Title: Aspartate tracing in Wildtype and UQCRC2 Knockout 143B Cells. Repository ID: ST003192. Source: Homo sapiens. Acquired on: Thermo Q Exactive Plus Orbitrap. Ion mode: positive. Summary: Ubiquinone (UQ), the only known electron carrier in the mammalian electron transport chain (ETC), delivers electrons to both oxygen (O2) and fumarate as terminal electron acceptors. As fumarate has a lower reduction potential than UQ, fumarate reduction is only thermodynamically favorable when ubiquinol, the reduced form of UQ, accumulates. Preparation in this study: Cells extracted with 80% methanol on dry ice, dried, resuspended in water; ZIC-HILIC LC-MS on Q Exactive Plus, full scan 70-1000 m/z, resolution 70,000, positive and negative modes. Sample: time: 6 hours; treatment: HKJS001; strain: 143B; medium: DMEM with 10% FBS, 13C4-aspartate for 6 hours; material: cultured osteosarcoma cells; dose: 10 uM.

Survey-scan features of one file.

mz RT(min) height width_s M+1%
115.075 13.51 3.2e4 16 -
444.404 13.51 2.9e4 12 -
283.263 13.54 3.7e4 79 -
332.185 13.54 3.7e4 51 -
176.093 13.54 3.7e4 44 -
227.200 13.54 3.7e4 23 -
197.117 13.54 3.5e4 130 -
264.195 13.54 3.2e4 38 -
219.174 13.54 3.0e4 15 -
74.100 13.56 6.8e4 13 -
759.220 13.56 4.0e4 54 -
269.247 13.56 3.2e4 42 -
91.095 13.56 2.9e4 10 -
101.108 13.59 3.3e4 18 -
611.183 13.61 4.2e4 82 -
304.175 13.61 4.1e4 168 -
173.156 13.61 3.9e4 17 -
122.071 13.61 3.6e4 26 -
185.117 13.61 3.2e4 16 -
198.112 13.61 3.0e4 41 -
166.097 13.61 2.5e4 12 -
189.134 13.64 7.0e4 26 -
344.227 13.64 5.2e4 162 -
124.112 13.64 4.2e4 135 -
135.117 13.64 3.7e4 96 -
140.986 13.64 3.0e4 19 -
126.077 13.64 2.7e4 7 -
179.143 13.64 2.6e4 9 -
206.154 13.66 3.7e4 54 -
204.007 13.66 3.6e4 22 -
115.131 13.66 3.4e4 22 -
274.056 13.66 3.2e4 18 -
199.133 13.66 3.2e4 25 -
124.041 13.68 1.3e5 18 -
210.112 13.68 3.4e4 23 -
267.231 13.68 2.7e4 18 -
206.117 13.68 2.5e4 9 -
157.079 13.71 2.0e5 7 -
274.216 13.71 4.0e4 57 -
140.004 13.71 3.8e4 68 -
212.108 13.73 2.8e4 15 -
214.253 13.73 2.8e4 15 -
160.116 13.73 2.7e4 13 -
171.101 13.76 5.0e4 13 -
164.115 13.76 3.8e4 105 -
101.071 13.76 3.0e4 25 -
220.169 13.76 3.0e4 13 -
238.167 13.76 2.9e4 15 -
183.028 13.76 2.5e4 10 -
89.025 13.76 2.5e4 32 -
257.967 13.76 2.4e4 10 -
171.157 13.78 5.7e4 18 -
173.156 13.78 3.6e4 20 -
141.138 13.81 3.3e4 12 -
157.097 13.81 2.4e4 19 -
162.091 13.83 3.7e4 114 -
134.117 13.83 3.2e4 22 -
173.165 13.83 3.2e4 12 -
169.122 13.83 2.9e4 12 -
213.148 13.83 2.6e4 19 -
312.165 13.83 2.6e4 9 -
111.081 13.85 3.9e4 51 -
79.042 13.85 3.8e4 60 -
288.195 13.85 2.7e4 10 -
399.250 13.85 2.7e4 9 -
685.202 13.88 3.1e4 23 -
267.143 13.90 5.0e4 155 -
241.216 13.90 3.5e4 28 -
184.133 13.90 3.5e4 51 -
115.075 13.90 3.1e4 16 -
147.117 13.93 2.7e4 15 -
138.102 13.93 2.6e4 22 -
225.138 13.95 2.7e4 13 -
225.185 13.98 3.2e4 22 -
197.153 13.98 2.8e4 20 -
243.185 14.00 6.1e4 12 -
122.071 14.00 4.0e4 61 -
140.070 14.00 3.8e4 13 -
251.185 14.00 3.8e4 32 -
335.279 14.00 3.6e4 36 -
167.118 14.00 3.0e4 10 -
255.195 14.00 3.0e4 18 -
144.927 14.00 2.6e4 7 -
171.156 14.02 5.8e4 15 -
295.226 14.02 4.4e4 53 -
212.081 14.02 3.7e4 61 -
102.013 14.02 3.7e4 57 -
157.097 14.02 3.2e4 28 -
153.102 14.02 3.1e4 13 -
178.086 14.02 2.8e4 10 -
257.967 14.05 3.2e4 15 -
612.181 14.05 2.5e4 19 -
185.128 14.07 3.6e4 48 -
537.165 14.07 2.9e4 36 -
202.122 14.10 3.0e4 60 -
134.099 14.10 2.9e4 15 -
110.097 14.10 2.8e4 22 -
122.060 14.10 2.7e4 25 -
132.081 14.10 2.4e4 20 -
188.107 14.12 3.5e4 73 -
371.339 14.12 3.2e4 54 -
197.017 14.12 3.0e4 18 -
166.107 14.12 2.7e4 12 -
115.954 14.15 4.0e4 67 -
316.284 14.15 3.5e4 9 -
123.060 14.15 3.4e4 9 -
227.200 14.17 3.9e4 6 -
159.157 14.17 3.3e4 6 -
352.305 14.19 3.4e4 36 -
207.138 14.24 3.2e4 69 -
418.379 14.24 3.1e4 29 -
265.216 14.24 3.0e4 23 -
101.108 14.27 4.5e4 64 -
143.118 14.27 2.6e4 18 -
124.041 14.29 1.5e5 45 -
214.180 14.29 3.5e4 86 -
155.990 14.29 3.2e4 16 -
176.093 14.29 3.1e4 13 -
136.087 14.29 3.0e4 15 -
143.081 14.29 2.9e4 54 -
294.206 14.29 2.2e4 16 -
120.972 14.32 2.9e4 15 -
167.118 14.32 2.8e4 23 -
126.077 14.32 2.2e4 12 -
102.055 14.34 3.5e4 48 -
146.154 14.34 3.0e4 16 -
119.040 14.34 2.2e4 19 -
97.040 14.37 4.2e4 121 -
165.102 14.37 2.9e4 34 -
270.242 14.37 2.7e4 9 -
103.087 14.37 2.6e4 25 -
105.954 14.37 2.4e4 7 -
212.109 14.39 3.5e4 51 -
201.123 14.39 3.4e4 50 -
137.025 14.39 3.2e4 51 -
89.025 14.39 2.9e4 12 -
108.045 14.41 2.4e4 16 -
312.165 14.44 2.9e4 10 -
213.148 14.44 2.8e4 10 -
283.190 14.46 3.7e4 58 -
206.139 14.46 3.3e4 9 -
332.185 14.46 3.1e4 19 -
235.080 14.46 3.0e4 47 -
173.128 14.46 2.9e4 15 -
100.040 14.49 2.7e4 7 -
166.107 14.51 3.5e4 25 -
127.123 14.51 2.7e4 26 -
91.095 14.51 2.6e4 18 -
171.100 14.54 5.2e4 51 -
237.184 14.54 3.9e4 96 -
173.165 14.54 3.3e4 15 -
175.112 14.54 3.1e4 10 -
185.111 14.56 2.2e5 6 -
160.116 14.56 3.6e4 51 -
227.154 14.56 3.4e4 45 -
759.220 14.56 3.4e4 77 -
198.112 14.56 3.2e4 31 -
685.202 14.56 3.2e4 48 -
269.247 14.56 3.0e4 23 -
101.071 14.58 3.5e4 18 -
173.156 14.58 3.4e4 39 -
115.131 14.58 3.1e4 54 -
342.300 14.58 2.6e4 12 -
171.143 14.61 6.1e4 34 -
99.056 14.61 3.2e4 108 -
283.226 14.61 3.0e4 23 -
102.055 14.66 3.6e4 61 -
138.102 14.66 3.4e4 26 -
134.117 14.66 2.6e4 15 -
264.195 14.66 2.6e4 12 -
147.168 14.68 3.0e4 23 -
160.097 14.71 4.6e4 72 -
124.041 14.73 1.5e5 44 -
174.149 14.73 3.8e4 89 -
126.128 14.73 3.7e4 53 -
178.086 14.73 3.2e4 34 -
288.253 14.73 2.2e4 10 -
171.156 14.75 5.3e4 23 -
148.076 14.75 4.2e4 101 -
90.080 14.75 3.0e4 10 -
153.102 14.75 2.5e4 9 -
200.128 14.78 4.5e4 82 -
115.075 14.78 3.8e4 15 -
201.123 14.78 3.1e4 29 -
239.200 14.78 2.8e4 20 -
197.153 14.78 2.5e4 34 -
221.117 14.80 3.3e4 48 -
159.149 14.80 2.8e4 23 -
214.163 14.80 2.7e4 13 -
159.157 14.83 3.3e4 15 -
204.007 14.83 2.9e4 7 -
309.094 14.85 3.8e4 60 -
92.058 14.85 3.7e4 18 -
148.060 14.85 3.7e4 37 -
195.101 14.85 3.4e4 53 -
288.195 14.85 3.0e4 32 -
126.066 14.85 2.4e4 10 -
176.093 14.88 3.9e4 55 -
255.195 14.88 3.1e4 54 -
212.081 14.88 3.0e4 20 -
144.927 14.88 2.6e4 13 -
173.128 14.88 2.3e4 9 -
280.096 14.90 2.5e4 12 -
214.159 14.92 3.7e4 31 -
281.247 14.92 3.6e4 44 -
115.954 14.95 4.3e4 51 -
185.082 14.95 3.8e4 34 -
140.070 14.95 3.6e4 13 -
227.164 14.95 2.9e4 13 -
175.112 14.95 2.7e4 12 -
171.101 14.97 5.4e4 60 -
122.071 14.97 4.9e4 44 -
274.056 14.97 3.4e4 28 -
225.185 14.97 3.3e4 41 -
135.117 14.97 3.2e4 16 -
185.128 14.97 3.0e4 42 -
165.102 14.97 2.9e4 16 -
612.181 14.97 2.8e4 37 -
120.024 15.00 4.1e4 44 -
139.086 15.00 3.6e4 88 -
287.240 15.00 3.2e4 16 -
257.967 15.02 4.4e4 74 -
335.279 15.02 3.4e4 63 -
178.086 15.02 3.0e4 34 -
198.112 15.02 3.0e4 18 -
183.028 15.02 2.6e4 19 -
183.138 15.02 2.4e4 9 -
166.107 15.05 2.8e4 12 -
399.250 15.05 2.8e4 20 -
219.174 15.05 2.8e4 32 -
207.138 15.07 3.5e4 44 -
206.190 15.07 2.6e4 31 -
269.247 15.10 3.6e4 38 -
316.284 15.10 3.0e4 60 -
210.149 15.10 2.9e4 28 -
252.144 15.10 2.3e4 10 -
187.107 15.12 2.9e4 12 -
221.117 15.12 2.9e4 19 -
364.226 15.14 3.2e4 38 -
115.131 15.14 3.2e4 29 -
161.081 15.14 2.9e4 19 -
127.123 15.14 2.7e4 18 -
159.157 15.14 2.7e4 12 -
173.074 15.17 3.0e4 41 -
120.972 15.17 2.8e4 42 -
225.148 15.17 2.7e4 18 -
402.321 15.17 2.6e4 10 -
243.185 15.19 1.1e5 13 -
280.096 15.19 3.2e4 22 -
110.097 15.19 2.9e4 28 -
288.253 15.19 2.9e4 13 -
124.041 15.22 1.3e5 39 -
332.185 15.24 3.7e4 29 -
252.144 15.24 3.6e4 19 -
212.149 15.24 3.0e4 22 -
168.069 15.27 1.4e5 6 -
99.056 15.27 3.3e4 7 -
274.216 15.27 2.8e4 25 -
103.087 15.27 2.8e4 15 -
183.028 15.27 2.6e4 10 -
235.080 15.27 2.4e4 13 -
198.112 15.27 2.3e4 15 -
164.070 15.27 2.2e4 10 -
171.156 15.29 4.7e4 7 -
179.106 15.29 3.8e4 95 -
138.102 15.29 3.1e4 13 -
99.092 15.29 2.9e4 16 -
215.154 15.34 2.3e5 7 -
211.096 15.34 2.5e4 19 -
82.066 15.34 2.4e4 7 -
145.097 15.36 3.8e4 20 -
123.059 15.39 3.4e4 20 -
181.086 15.39 3.3e4 22 -
185.128 15.39 3.1e4 13 -
358.233 15.39 2.4e4 9 -
88.073 15.44 8.2e4 77 -
197.153 15.44 3.1e4 20 -
185.081 15.44 3.1e4 16 -
254.159 15.44 2.7e4 15 -
100.040 15.44 2.5e4 19 -
760.219 15.46 3.0e4 12 -
233.190 15.46 3.0e4 18 -
219.174 15.46 2.8e4 12 -
281.247 15.48 3.4e4 55 -
264.195 15.48 3.4e4 18 -
147.168 15.48 3.1e4 31 -
685.202 15.48 2.8e4 16 -
126.066 15.48 2.7e4 12 -
233.173 15.51 3.1e4 15 -
207.138 15.53 2.6e4 12 -
146.154 15.56 3.7e4 10 -
227.154 15.56 3.4e4 16 -
282.279 15.56 3.0e4 15 -
136.087 15.56 2.4e4 12 -
185.117 15.58 4.5e4 140 -
206.190 15.58 3.3e4 13 -
171.101 15.63 5.6e4 50 -
115.954 15.63 4.2e4 32 -
139.086 15.63 4.0e4 41 -
99.056 15.63 4.0e4 20 -
220.169 15.65 3.3e4 16 -
143.118 15.68 1.2e5 7 -
175.119 15.68 1.1e5 6 -
101.108 15.68 8.9e4 7 -
102.055 15.68 6.5e4 16 -
197.117 15.68 3.8e4 38 -
214.253 15.68 3.8e4 85 -
140.070 15.68 3.6e4 35 -
212.109 15.68 3.6e4 34 -
358.233 15.68 3.2e4 23 -
238.167 15.68 3.2e4 19 -
150.055 15.70 3.6e4 10 -
164.128 15.70 2.8e4 18 -
159.065 15.70 2.8e4 31 -
141.102 15.73 4.3e4 133 -
287.240 15.73 4.2e4 15 -
103.087 15.73 3.5e4 28 -
759.220 15.73 3.4e4 18 -
227.164 15.73 3.2e4 29 -
159.157 15.73 3.0e4 29 -
244.190 15.73 2.9e4 19 -
364.226 15.73 2.9e4 10 -
210.149 15.73 2.9e4 9 -
282.279 15.75 4.0e4 17 -
214.159 15.75 3.5e4 16 -
195.101 15.75 3.4e4 32 -
82.066 15.75 3.1e4 13 -
135.117 15.78 3.9e4 38 -
100.040 15.78 3.3e4 36 -
169.122 15.78 2.8e4 17 -
140.004 15.80 4.2e4 139 -
165.102 15.80 3.6e4 50 -
90.080 15.80 3.5e4 31 -
221.017 15.80 3.0e4 25 -
173.074 15.80 3.0e4 19 -
181.086 15.80 2.5e4 9 -
198.128 15.85 3.4e4 25 -
351.937 15.85 2.9e4 10 -
141.138 15.87 3.9e4 111 -
229.143 15.87 3.1e4 15 -
274.216 15.87 3.1e4 22 -
267.231 15.87 2.6e4 15 -
300.217 15.90 3.5e4 17 -
183.138 15.90 3.2e4 22 -
197.153 15.90 3.0e4 10 -
145.097 15.92 3.3e4 29 -
371.339 15.92 3.2e4 101 -
99.092 15.95 4.2e4 29 -
237.184 15.95 4.0e4 73 -
233.190 15.95 3.0e4 9 -
165.127 15.95 2.9e4 13 -
211.169 15.97 2.9e4 12 -
283.190 15.99 3.6e4 28 -
85.065 16.02 3.6e4 15 -
89.108 16.02 3.1e4 25 -
147.117 16.02 3.0e4 12 -
164.115 16.04 3.8e4 58 -
280.096 16.04 3.4e4 22 -
143.081 16.04 3.1e4 12 -
294.206 16.04 2.9e4 12 -
146.154 16.07 3.1e4 26 -
212.149 16.09 3.7e4 9 -
123.060 16.09 3.2e4 12 -
171.101 16.12 5.4e4 29 -
98.060 16.12 4.3e4 140 -
173.156 16.14 4.3e4 31 -
119.060 16.14 2.8e4 15 -
210.112 16.14 2.7e4 18 -
238.167 16.17 3.6e4 18 -
274.216 16.17 2.9e4 15 -
391.283 16.19 3.1e4 13 -
214.216 16.19 2.8e4 15 -
185.153 16.19 2.8e4 16 -
171.157 16.21 5.5e4 15 -
159.157 16.21 3.6e4 25 -
127.123 16.21 3.3e4 18 -
293.934 16.21 3.0e4 18 -
134.099 16.26 3.2e4 7 -
182.154 16.29 2.8e4 15 -
178.086 16.31 3.1e4 9 -
342.300 16.31 3.0e4 13 -
612.181 16.34 3.3e4 7 -
283.190 16.34 3.2e4 13 -
